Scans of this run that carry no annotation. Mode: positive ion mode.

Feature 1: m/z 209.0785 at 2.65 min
m/z=84.9599 height=27
m/z=85.9633 height=5
m/z=102.9701 height=3
m/z=143.9971 height=6
m/z=173.0361 height=4
m/z=191.0464 height=19
m/z=209.0786 height=100

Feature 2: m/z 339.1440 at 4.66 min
m/z=121.0625 height=12
m/z=123.0417 height=31
m/z=123.0799 height=7
m/z=137.0573 height=72
m/z=193.0838 height=8
m/z=195.1002 height=7
m/z=209.0787 height=100
m/z=251.1261 height=11
m/z=265.1050 height=25
m/z=339.1410 height=62

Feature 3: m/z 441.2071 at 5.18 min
m/z=90.9766 height=22
m/z=123.0417 height=100
m/z=137.0575 height=29
m/z=179.0680 height=17
m/z=181.0841 height=19
m/z=193.0835 height=18
m/z=197.0788 height=19
m/z=237.1102 height=37
m/z=251.1259 height=31
m/z=311.1481 height=22

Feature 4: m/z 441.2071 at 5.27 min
m/z=121.0621 height=16
m/z=123.0417 height=100
m/z=137.0574 height=33
m/z=179.0679 height=18
m/z=181.0835 height=18
m/z=197.0782 height=22
m/z=237.1100 height=38
m/z=251.1256 height=35
m/z=311.1469 height=25
m/z=441.2025 height=43

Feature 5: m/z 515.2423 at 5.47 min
m/z=123.0418 height=100
m/z=137.0573 height=44
m/z=179.0688 height=17
m/z=181.0838 height=17
m/z=197.0786 height=30
m/z=211.0944 height=10
m/z=237.1096 height=46
m/z=311.1459 height=14
m/z=325.1637 height=19
m/z=385.1826 height=19

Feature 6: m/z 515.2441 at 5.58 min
m/z=121.0623 height=23
m/z=123.0417 height=100
m/z=137.0574 height=68
m/z=177.0889 height=17
m/z=179.0680 height=17
m/z=181.0830 height=25
m/z=195.0995 height=18
m/z=197.0778 height=25
m/z=237.1103 height=35
m/z=515.2418 height=30

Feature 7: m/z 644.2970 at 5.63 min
m/z=268.0969 height=100
m/z=286.1075 height=31
m/z=314.1388 height=29

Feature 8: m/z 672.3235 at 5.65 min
m/z=268.0970 height=100
m/z=286.1076 height=41
m/z=314.1389 height=45

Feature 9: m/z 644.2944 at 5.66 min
m/z=268.0970 height=100
m/z=286.1076 height=42
m/z=314.1389 height=31

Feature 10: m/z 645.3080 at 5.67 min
m/z=89.0596 height=6
m/z=123.0417 height=28
m/z=137.0574 height=10
m/z=179.0679 height=8
m/z=268.0971 height=100
m/z=269.0999 height=72
m/z=286.1079 height=40
m/z=287.1117 height=34
m/z=314.1391 height=31
m/z=315.1413 height=27

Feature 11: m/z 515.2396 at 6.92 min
m/z=123.0417 height=100
m/z=137.0573 height=46
m/z=179.0681 height=15
m/z=181.0838 height=29
m/z=193.0838 height=19
m/z=195.0991 height=16
m/z=197.0779 height=33
m/z=237.1102 height=45
m/z=311.1466 height=17
m/z=325.1619 height=12

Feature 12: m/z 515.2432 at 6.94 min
m/z=121.0628 height=14
m/z=123.0418 height=100
m/z=137.0574 height=38
m/z=179.0680 height=18
m/z=181.0836 height=27
m/z=193.0836 height=18
m/z=197.0782 height=29
m/z=237.1101 height=45
m/z=251.1254 height=16
m/z=515.2410 height=40

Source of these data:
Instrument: Q Exactive
Preparation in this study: Seawater filtered (0.2 um Sterivex), acidified to pH 2, extracted on PPL cartridges, eluted with methanol; analysed by UHPLC-Q Exactive orbitrap LC-MS/MS.
Run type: pooled QC
Project: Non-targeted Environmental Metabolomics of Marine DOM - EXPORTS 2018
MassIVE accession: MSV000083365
